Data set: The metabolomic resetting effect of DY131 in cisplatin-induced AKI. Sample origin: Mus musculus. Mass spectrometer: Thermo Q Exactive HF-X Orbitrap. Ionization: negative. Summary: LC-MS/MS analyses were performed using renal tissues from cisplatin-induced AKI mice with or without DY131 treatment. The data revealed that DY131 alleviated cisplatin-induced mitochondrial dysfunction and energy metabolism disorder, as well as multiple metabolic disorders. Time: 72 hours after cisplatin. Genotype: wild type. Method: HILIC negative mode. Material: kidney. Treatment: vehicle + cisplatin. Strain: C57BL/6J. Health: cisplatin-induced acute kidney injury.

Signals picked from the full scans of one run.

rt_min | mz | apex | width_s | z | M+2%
2.22 | 814.558 | 1.1e5 | 13 | - | -
2.22 | 80.964 | 9.4e4 | 30 | - | -
2.22 | 125.928 | 9.3e4 | 4 | - | -
2.22 | 153.472 | 6.6e4 | 13 | - | -
2.23 | 173.117 | 7.2e4 | 14 | - | -
2.23 | 249.062 | 5.8e4 | 8 | - | -
2.23 | 556.275 | 4.4e4 | 5 | - | -
2.25 | 846.617 | 1.1e5 | 27 | - | -
2.25 | 306.065 | 6.5e4 | 12 | - | -
2.25 | 118.013 | 5.7e4 | 7 | - | -
2.25 | 293.051 | 5.0e4 | 13 | - | -
2.25 | 91.029 | 3.5e4 | 25 | - | -
2.26 | 261.025 | 6.2e4 | 5 | - | -
2.26 | 72.008 | 4.7e4 | 24 | - | -
2.26 | 347.025 | 3.6e4 | 17 | - | -
2.28 | 130.013 | 1.5e5 | 44 | - | -
2.28 | 125.034 | 9.2e4 | 15 | - | -
2.28 | 275.052 | 5.2e4 | 25 | - | -
2.28 | 277.086 | 3.8e4 | 15 | - | -
2.28 | 280.236 | 3.6e4 | 14 | - | -
2.28 | 310.174 | 3.0e4 | 8 | - | -
2.29 | 278.051 | 1.8e5 | 14 | - | -
2.29 | 207.044 | 1.5e5 | 13 | - | -
2.29 | 126.091 | 1.3e5 | 10 | - | -
2.29 | 357.112 | 6.8e4 | 13 | - | -
2.29 | 930.571 | 5.2e4 | 13 | - | -
2.29 | 258.025 | 4.1e4 | 16 | - | -
2.31 | 322.114 | 5.9e4 | 15 | - | -
2.31 | 239.077 | 5.8e4 | 9 | - | -
2.31 | 702.544 | 3.9e4 | 8 | - | -
2.31 | 381.078 | 2.7e4 | 14 | - | -
2.32 | 86.024 | 1.1e5 | 55 | - | -
2.32 | 423.060 | 9.3e4 | 12 | - | -
2.32 | 803.599 | 7.0e4 | 33 | - | -
2.32 | 103.980 | 4.5e4 | 20 | - | -
2.34 | 147.029 | 2.6e5 | 27 | - | -
2.34 | 279.035 | 6.7e4 | 15 | - | -
2.34 | 228.009 | 6.1e4 | 33 | - | -
2.34 | 197.011 | 5.2e4 | 6 | - | -
2.35 | 261.007 | 6.7e4 | 9 | - | -
2.35 | 364.052 | 5.2e4 | 30 | - | -
2.35 | 701.532 | 4.2e4 | 11 | - | -
2.37 | 303.002 | 4.0e4 | 14 | - | -
2.37 | 510.291 | 3.1e4 | 5 | - | -
2.38 | 265.086 | 1.9e5 | 14 | - | -
2.38 | 97.039 | 9.7e4 | 14 | - | -
2.38 | 511.303 | 4.8e4 | 15 | - | -
2.38 | 284.267 | 4.0e4 | 6 | - | -
2.40 | 85.028 | 2.1e5 | 29 | - | -
2.40 | 136.942 | 1.4e5 | 15 | - | -
2.40 | 254.175 | 7.5e4 | 24 | - | -
2.40 | 236.105 | 4.0e4 | 10 | - | -
2.41 | 790.561 | 1.5e5 | 22 | 1 | -
2.41 | 127.002 | 8.6e4 | 34 | - | -
2.41 | 180.029 | 4.3e4 | 7 | - | -
2.41 | 93.008 | 4.1e4 | 7 | - | -
2.43 | 743.543 | 1.1e5 | 32 | - | -
2.43 | 187.096 | 7.9e4 | 24 | - | -
2.43 | 185.045 | 5.6e4 | 6 | - | -
2.43 | 250.056 | 4.0e4 | 9 | - | -
2.43 | 160.910 | 3.0e4 | 6 | - | -
2.44 | 126.030 | 9.2e4 | 6 | - | -
2.44 | 160.024 | 6.1e4 | 15 | - | -
2.44 | 712.491 | 4.5e4 | 10 | - | -
2.46 | 714.506 | 2.1e5 | 25 | 1 | -
2.46 | 226.012 | 1.8e5 | 32 | - | -
2.46 | 794.581 | 8.8e4 | 25 | - | -
2.46 | 482.120 | 3.3e4 | 5 | - | -
2.47 | 182.012 | 2.0e5 | 7 | - | -
2.47 | 179.037 | 1.1e5 | 24 | - | -
2.47 | 221.154 | 3.1e4 | 9 | - | -
2.49 | 283.083 | 4.2e4 | 14 | - | -
2.50 | 156.990 | 1.2e5 | 63 | - | -
2.50 | 326.187 | 4.8e4 | 34 | - | -
2.50 | 276.036 | 4.3e4 | 11 | - | -
2.52 | 793.578 | 2.8e5 | 27 | - | -
2.52 | 257.077 | 1.9e5 | 7 | - | -
2.52 | 256.191 | 1.9e5 | 9 | - | -
2.52 | 84.008 | 9.8e4 | 33 | - | -
2.52 | 716.521 | 7.0e4 | 19 | - | -
2.52 | 90.026 | 4.2e4 | 16 | - | -
2.52 | 74.024 | 2.0e4 | 4 | - | -
2.53 | 224.059 | 5.8e4 | 10 | - | -
2.53 | 246.061 | 3.7e4 | 6 | - | -
2.55 | 169.016 | 1.4e5 | 6 | - | -
2.55 | 96.008 | 1.3e5 | 62 | - | -
2.55 | 253.031 | 8.3e4 | 39 | - | -
2.55 | 734.475 | 4.5e4 | 8 | - | -
2.55 | 213.016 | 3.3e4 | 6 | - | -
2.55 | 170.045 | 2.9e4 | 9 | - | -
2.56 | 379.070 | 2.0e5 | 9 | - | -
2.56 | 121.998 | 1.3e5 | 4 | - | -
2.56 | 254.014 | 1.1e5 | 13 | - | -
2.56 | 251.078 | 5.8e4 | 5 | - | -
2.56 | 228.993 | 5.5e4 | 9 | - | -
2.58 | 189.052 | 2.1e5 | 5 | - | -
2.58 | 139.001 | 1.6e5 | 5 | - | -
2.58 | 226.995 | 1.5e5 | 16 | - | -
2.58 | 187.087 | 8.8e4 | 5 | - | -
2.58 | 94.029 | 5.5e4 | 12 | - | -
2.60 | 765.505 | 1.5e5 | 10 | - | -
2.60 | 71.013 | 1.2e5 | 14 | - | -
2.60 | 185.021 | 1.1e5 | 6 | - | -
2.60 | 162.022 | 1.1e5 | 15 | - | -
2.60 | 172.024 | 7.9e4 | 16 | - | -
2.61 | 157.122 | 1.5e5 | 69 | - | -
2.61 | 784.519 | 1.0e5 | 8 | - | -
2.63 | 124.606 | 1.9e5 | 7 | - | -
2.63 | 218.006 | 5.4e4 | 23 | - | -
2.64 | 81.952 | 7.4e4 | 6 | - | -
2.66 | 912.575 | 2.4e5 | 6 | 1 | -
2.66 | 85.003 | 1.7e5 | 36 | - | -
2.66 | 263.070 | 1.6e5 | 9 | - | -
2.66 | 437.074 | 1.2e5 | 22 | - | -
2.66 | 318.064 | 5.8e4 | 7 | - | -
2.67 | 112.050 | 2.3e5 | 35 | - | -
2.67 | 226.144 | 1.5e5 | 15 | - | -
2.67 | 250.144 | 9.7e4 | 19 | - | -
2.67 | 234.080 | 9.2e4 | 11 | - | -
2.67 | 363.075 | 6.0e4 | 14 | - | -
2.69 | 228.160 | 2.2e5 | 12 | - | -
2.70 | 206.971 | 2.5e5 | 6 | - | -
2.70 | 165.018 | 2.1e5 | 8 | - | -
2.70 | 115.039 | 1.7e5 | 36 | - | -
2.70 | 169.007 | 1.2e5 | 9 | - | -
2.70 | 243.017 | 1.2e5 | 6 | - | -
2.70 | 256.235 | 7.4e4 | 18 | - | -
2.71 | 170.020 | 6.1e4 | 6 | - | -
2.73 | 187.087 | 9.7e4 | 10 | - | -
2.74 | 137.034 | 2.2e5 | 5 | - | -
2.74 | 220.064 | 1.0e5 | 13 | - | -
2.74 | 183.015 | 7.8e4 | 12 | - | -
2.76 | 245.093 | 1.0e5 | 9 | - | -
2.76 | 308.098 | 8.0e4 | 9 | - | -
2.76 | 303.232 | 6.4e4 | 8 | - | -
2.76 | 131.993 | 4.9e4 | 8 | - | -
2.77 | 154.036 | 7.9e4 | 10 | - | -
2.77 | 481.256 | 6.5e4 | 11 | - | -
2.79 | 726.543 | 2.1e5 | 6 | - | -
2.79 | 895.624 | 6.7e4 | 8 | - | -
2.80 | 838.559 | 2.6e5 | 4 | - | -
2.80 | 206.048 | 2.5e5 | 12 | - | -
2.80 | 469.099 | 1.1e5 | 16 | - | -
2.80 | 146.023 | 6.4e4 | 18 | - | -
2.82 | 222.113 | 7.6e4 | 6 | - | -
2.82 | 178.050 | 7.0e4 | 10 | - | -
2.82 | 207.050 | 6.9e4 | 6 | - | -
2.82 | 300.920 | 6.2e4 | 6 | - | -
2.82 | 236.105 | 5.4e4 | 8 | - | -
2.83 | 698.512 | 2.9e5 | 5 | 1 | -
2.83 | 700.527 | 2.6e5 | 9 | 1 | -
2.83 | 206.154 | 5.6e4 | 12 | - | -
2.85 | 251.070 | 2.3e5 | 13 | - | -
2.85 | 479.277 | 9.4e4 | 15 | - | -
2.85 | 225.149 | 3.5e4 | 6 | - | -
2.86 | 114.018 | 1.9e5 | 59 | - | -
2.86 | 126.030 | 7.0e4 | 6 | - | -
2.88 | 702.542 | 1.2e5 | 4 | - | -
2.88 | 161.045 | 1.0e5 | 76 | - | -
2.88 | 97.039 | 8.5e4 | 6 | - | -
2.89 | 982.577 | 2.6e5 | 5 | 1 | -
2.89 | 986.602 | 2.1e5 | 4 | 1 | -
2.89 | 1010.608 | 1.3e5 | 6 | - | -
2.89 | 179.037 | 8.6e4 | 17 | - | -
2.89 | 505.257 | 6.2e4 | 5 | - | -
2.91 | 135.049 | 2.8e5 | 7 | - | -
2.91 | 182.045 | 2.3e5 | 5 | - | -
2.91 | 128.034 | 2.3e5 | 21 | - | -
2.91 | 240.019 | 2.2e5 | 18 | - | -
2.91 | 712.491 | 1.6e5 | 4 | - | -
2.91 | 147.029 | 1.4e5 | 9 | - | -
2.91 | 735.477 | 8.3e4 | 7 | - | -
2.91 | 755.486 | 3.5e4 | 10 | - | -
2.92 | 124.039 | 2.3e5 | 7 | - | -
2.92 | 94.029 | 2.3e5 | 7 | - | -
2.92 | 448.135 | 1.7e5 | 4 | - | -
2.92 | 333.093 | 1.4e5 | 4 | - | -
2.92 | 347.072 | 1.4e5 | 4 | - | -
2.92 | 465.098 | 1.4e5 | 5 | - | -
2.92 | 355.088 | 1.3e5 | 5 | - | -
2.92 | 764.544 | 1.2e5 | 4 | - | -
2.92 | 108.044 | 1.2e5 | 5 | - | -
2.92 | 434.087 | 1.1e5 | 4 | - | -
2.92 | 319.078 | 1.0e5 | 4 | - | -
2.92 | 378.117 | 1.0e5 | 5 | - | -
2.92 | 765.507 | 9.1e4 | 7 | - | -
2.92 | 127.014 | 8.6e4 | 6 | - | -
2.92 | 75.007 | 8.1e4 | 19 | - | -
2.92 | 191.978 | 6.4e4 | 15 | - | -
2.94 | 325.065 | 2.5e5 | 5 | - | -
2.94 | 417.077 | 1.9e5 | 4 | - | -
2.94 | 444.198 | 1.2e5 | 4 | - | -
2.94 | 136.942 | 1.0e5 | 13 | - | -
2.94 | 1028.653 | 5.2e4 | 6 | - | -
2.95 | 130.086 | 1.1e5 | 17 | - | -
2.95 | 142.050 | 1.0e5 | 11 | - | -
2.95 | 736.986 | 7.8e4 | 5 | - | -
2.95 | 158.060 | 6.1e4 | 13 | - | -
2.95 | 156.000 | 5.8e4 | 12 | - | -
2.97 | 410.087 | 2.1e5 | 7 | - | -
2.97 | 232.986 | 1.8e5 | 6 | - | -
2.97 | 174.991 | 8.5e4 | 9 | - | -
2.97 | 78.958 | 5.8e4 | 5 | - | -
2.98 | 592.363 | 8.3e4 | 8 | 2 | -
2.98 | 82.953 | 5.4e4 | 5 | - | -
3.00 | 509.288 | 2.9e5 | 5 | - | -
3.00 | 149.995 | 2.2e5 | 11 | - | -
3.00 | 296.186 | 1.6e5 | 5 | - | -
3.00 | 194.955 | 1.1e5 | 4 | - | -
3.00 | 125.899 | 7.3e4 | 5 | - | -
3.00 | 497.287 | 6.7e4 | 17 | - | -
3.01 | 192.958 | 2.7e5 | 5 | - | -
3.01 | 100.003 | 2.3e5 | 18 | - | -
3.01 | 794.543 | 2.0e5 | 9 | - | -
3.01 | 450.205 | 1.4e5 | 4 | - | -
3.01 | 820.561 | 1.3e5 | 4 | 1 | -
3.01 | 764.522 | 9.4e4 | 4 | - | -
3.01 | 80.964 | 6.5e4 | 13 | - | -
3.03 | 131.034 | 2.4e5 | 18 | - | -
3.04 | 900.587 | 3.0e5 | 4 | - | -
3.06 | 337.122 | 2.7e5 | 4 | - | -
3.06 | 96.969 | 2.3e5 | 6 | - | -
3.09 | 178.017 | 2.4e5 | 14 | - | -
3.09 | 210.982 | 2.0e5 | 15 | - | -
3.09 | 327.180 | 2.0e5 | 16 | - | -
3.09 | 123.901 | 1.8e5 | 13 | - | -
3.10 | 288.054 | 2.7e5 | 5 | - | -
3.10 | 196.027 | 2.2e5 | 4 | - | -
3.10 | 199.037 | 1.8e5 | 6 | - | -
3.10 | 201.033 | 1.7e5 | 5 | - | -
3.10 | 127.014 | 7.5e4 | 57 | - | -
3.12 | 96.921 | 2.6e5 | 8 | - | -
3.12 | 106.980 | 2.2e5 | 12 | - | -
3.12 | 241.011 | 1.5e5 | 12 | - | -
3.12 | 261.019 | 1.4e5 | 4 | - | -
3.13 | 103.002 | 2.4e5 | 15 | - | -
3.15 | 206.048 | 1.7e5 | 3 | - | -
3.15 | 159.040 | 7.4e4 | 5 | - | -
3.16 | 369.155 | 1.1e5 | 3 | - | -
3.16 | 271.082 | 7.0e4 | 4 | - | -
3.16 | 409.985 | 4.0e4 | 5 | - | -
3.18 | 361.202 | 1.8e5 | 5 | - | -
3.18 | 946.007 | 6.8e4 | 4 | - | -
3.19 | 89.968 | 2.0e5 | 5 | - | -
3.19 | 72.942 | 1.6e5 | 5 | - | -
3.19 | 254.070 | 7.3e4 | 4 | - | -
3.19 | 329.483 | 6.4e4 | 5 | - | -
3.21 | 87.971 | 2.9e5 | 5 | - | -
3.21 | 193.978 | 2.8e5 | 6 | - | -
3.21 | 236.092 | 2.1e5 | 5 | - | -
3.21 | 144.969 | 2.0e5 | 4 | - | -
3.21 | 70.945 | 1.7e5 | 5 | - | -
3.21 | 125.945 | 1.7e5 | 5 | - | -
3.21 | 145.991 | 1.5e5 | 5 | - | -
3.21 | 134.864 | 1.3e5 | 7 | - | -
3.21 | 836.008 | 8.2e4 | 4 | - | -
3.21 | 498.990 | 7.1e4 | 4 | - | -
3.21 | 330.481 | 7.0e4 | 5 | - | -
3.21 | 136.862 | 6.8e4 | 4 | - | -
3.21 | 356.982 | 6.4e4 | 5 | - | -
3.21 | 328.484 | 6.3e4 | 5 | - | -
3.21 | 250.976 | 5.5e4 | 4 | - | -
3.21 | 321.094 | 5.2e4 | 5 | - | -
3.22 | 132.867 | 2.2e5 | 18 | - | -
3.22 | 142.050 | 7.0e4 | 6 | - | -
3.24 | 173.008 | 2.9e5 | 10 | - | -
3.24 | 845.630 | 1.5e5 | 9 | 1 | -
3.24 | 168.913 | 1.4e5 | 5 | - | -
3.24 | 237.090 | 1.4e5 | 6 | - | -
3.24 | 220.074 | 1.4e5 | 5 | - | -
3.24 | 847.642 | 1.2e5 | 10 | 1 | 46
3.24 | 367.140 | 1.2e5 | 5 | - | -
3.24 | 149.044 | 1.2e5 | 4 | - | -
3.24 | 204.033 | 1.2e5 | 11 | - | -
3.24 | 819.613 | 7.4e4 | 6 | 1 | -
3.24 | 245.092 | 6.7e4 | 9 | - | -
3.24 | 178.050 | 5.7e4 | 7 | - | -
3.24 | 157.907 | 5.4e4 | 6 | - | -
3.24 | 261.061 | 4.9e4 | 8 | - | -
3.24 | 165.836 | 4.5e4 | 5 | - | -
3.25 | 228.009 | 1.7e5 | 6 | - | -
3.25 | 259.987 | 8.1e4 | 4 | - | -
3.27 | 326.110 | 2.6e5 | 8 | - | -
3.27 | 192.958 | 2.5e5 | 5 | - | -
3.27 | 149.995 | 1.9e5 | 19 | - | -
3.27 | 311.168 | 1.9e5 | 16 | - | -
3.27 | 191.012 | 1.5e5 | 9 | - | -
3.27 | 234.080 | 1.5e5 | 5 | - | -
3.27 | 164.996 | 1.2e5 | 7 | - | -
3.27 | 253.092 | 1.2e5 | 5 | - | -
3.27 | 194.955 | 1.1e5 | 6 | - | -
3.27 | 107.035 | 9.8e4 | 9 | - | -
3.27 | 125.034 | 7.3e4 | 12 | - | -
3.27 | 140.034 | 6.7e4 | 9 | - | -
3.28 | 735.520 | 2.4e5 | 7 | 1 | -
3.28 | 251.078 | 2.2e5 | 5 | - | -
3.28 | 137.939 | 2.1e5 | 7 | - | -
3.28 | 115.039 | 1.9e5 | 7 | - | -
3.28 | 177.039 | 1.8e5 | 20 | - | -
3.28 | 270.044 | 1.8e5 | 4 | - | -
3.28 | 131.034 | 1.6e5 | 21 | - | -
3.28 | 102.018 | 1.5e5 | 15 | - | -
3.28 | 266.089 | 1.2e5 | 6 | - | -
3.28 | 552.272 | 1.1e5 | 4 | - | -
3.28 | 301.069 | 1.0e5 | 5 | - | -
3.28 | 528.274 | 9.8e4 | 4 | - | -
3.28 | 469.100 | 9.0e4 | 8 | - | -
3.28 | 105.018 | 6.5e4 | 9 | - | -
3.28 | 605.370 | 5.5e4 | 5 | - | -
3.28 | 157.979 | 5.2e4 | 5 | - | -
3.28 | 231.969 | 5.1e4 | 6 | - | -
3.28 | 83.024 | 5.0e4 | 6 | - | -
3.28 | 277.155 | 4.6e4 | 6 | - | -
3.28 | 158.909 | 4.6e4 | 5 | - | -
3.28 | 73.028 | 4.2e4 | 7 | - | -
3.30 | 248.092 | 6.6e4 | 11 | - | -
3.30 | 606.378 | 6.1e4 | 5 | - | -
3.30 | 265.075 | 5.8e4 | 6 | - | -
3.31 | 109.039 | 2.7e5 | 13 | - | -
3.31 | 116.034 | 1.2e5 | 20 | - | -
3.31 | 798.576 | 1.1e5 | 5 | - | -
3.31 | 365.121 | 8.4e4 | 5 | - | -
3.31 | 78.958 | 5.8e4 | 8 | - | -
3.31 | 144.029 | 5.2e4 | 6 | - | -
3.31 | 293.176 | 4.2e4 | 5 | - | -
3.33 | 180.027 | 2.2e5 | 6 | - | -
3.33 | 256.013 | 2.0e5 | 6 | - | -
3.33 | 110.035 | 2.0e5 | 5 | - | -
3.33 | 800.591 | 1.8e5 | 5 | 1 | -
3.33 | 325.183 | 1.6e5 | 15 | - | -
3.33 | 219.038 | 1.6e5 | 6 | - | -
3.33 | 514.283 | 1.3e5 | 5 | - | -
3.33 | 197.056 | 1.2e5 | 10 | - | -
3.33 | 97.757 | 1.2e5 | 6 | - | -
3.33 | 145.013 | 1.1e5 | 7 | - | -
3.33 | 233.079 | 9.8e4 | 6 | - | -
3.33 | 179.037 | 8.7e4 | 15 | - | -
3.33 | 86.023 | 7.8e4 | 27 | - | -
3.33 | 688.547 | 7.7e4 | 8 | - | -
3.33 | 82.953 | 6.9e4 | 11 | - | -
3.33 | 289.067 | 5.7e4 | 5 | - | -
3.33 | 283.083 | 5.4e4 | 12 | - | -
3.33 | 295.024 | 5.2e4 | 4 | - | -
3.34 | 245.012 | 1.7e5 | 8 | - | -
3.34 | 276.072 | 1.5e5 | 10 | - | -
3.34 | 240.123 | 1.3e5 | 5 | - | -
3.34 | 174.991 | 8.8e4 | 6 | - | -
3.34 | 106.040 | 7.8e4 | 8 | - | -
3.34 | 685.528 | 6.5e4 | 5 | - | -
3.34 | 194.012 | 6.4e4 | 4 | - | -
3.34 | 183.076 | 5.0e4 | 4 | - | -
3.36 | 281.248 | 2.5e5 | 9 | - | -
3.36 | 283.264 | 2.1e5 | 5 | - | -
3.36 | 146.024 | 6.2e4 | 5 | - | -
3.36 | 124.039 | 6.0e4 | 6 | - | -
3.37 | 871.688 | 3.0e5 | 5 | 1 | -
3.37 | 147.065 | 1.2e5 | 10 | - | -
3.40 | 969.714 | 2.8e5 | 4 | 1 | -
3.40 | 274.075 | 2.7e5 | 5 | - | -
3.40 | 157.580 | 2.3e5 | 5 | - | -
3.40 | 967.698 | 2.3e5 | 4 | - | -
3.40 | 156.495 | 2.3e5 | 5 | - | -
3.40 | 941.680 | 1.9e5 | 4 | - | -
3.40 | 242.139 | 1.8e5 | 5 | - | -
3.40 | 175.983 | 1.4e5 | 21 | - | -
3.40 | 843.658 | 1.2e5 | 7 | - | -
3.40 | 297.152 | 1.0e5 | 19 | - | -
3.40 | 80.964 | 6.1e4 | 20 | - | -
3.42 | 95.951 | 2.8e5 | 16 | - | -
3.42 | 413.047 | 2.4e5 | 5 | - | -
3.42 | 151.060 | 1.3e5 | 35 | - | -
3.42 | 88.003 | 1.1e5 | 15 | - | -
3.44 | 328.125 | 2.9e5 | 5 | - | -
3.44 | 126.091 | 2.2e5 | 5 | - | -
3.44 | 239.039 | 1.3e5 | 5 | - | -
3.45 | 124.006 | 2.8e5 | 4 | - | -
3.45 | 857.587 | 2.8e5 | 5 | 1 | -
3.45 | 242.996 | 1.8e5 | 4 | - | -
3.45 | 186.076 | 1.7e5 | 6 | - | -
3.45 | 128.034 | 1.3e5 | 17 | - | -
3.45 | 254.015 | 9.4e4 | 12 | - | -
3.47 | 114.935 | 2.1e5 | 9 | - | -
3.47 | 894.631 | 1.1e5 | 4 | - | -
3.47 | 183.076 | 5.6e4 | 5 | - | -
3.48 | 250.108 | 2.1e5 | 5 | - | -
3.48 | 74.023 | 2.1e5 | 5 | - | -
3.48 | 805.605 | 1.3e5 | 5 | - | -
3.48 | 798.575 | 1.1e5 | 4 | - | -
3.48 | 137.034 | 1.0e5 | 11 | - | -
3.48 | 156.065 | 9.5e4 | 5 | - | -
3.48 | 173.008 | 8.9e4 | 6 | - | -
3.48 | 374.175 | 8.0e4 | 4 | - | -
3.48 | 147.029 | 7.2e4 | 7 | - | -
3.50 | 153.018 | 2.9e5 | 5 | - | -
3.50 | 109.051 | 2.6e5 | 19 | - | -
3.50 | 800.590 | 2.1e5 | 5 | - | -
3.50 | 685.528 | 1.8e5 | 5 | - | -
3.50 | 739.535 | 1.3e5 | 4 | - | -
3.50 | 735.523 | 1.3e5 | 4 | - | -
3.50 | 110.024 | 6.0e4 | 8 | - | -
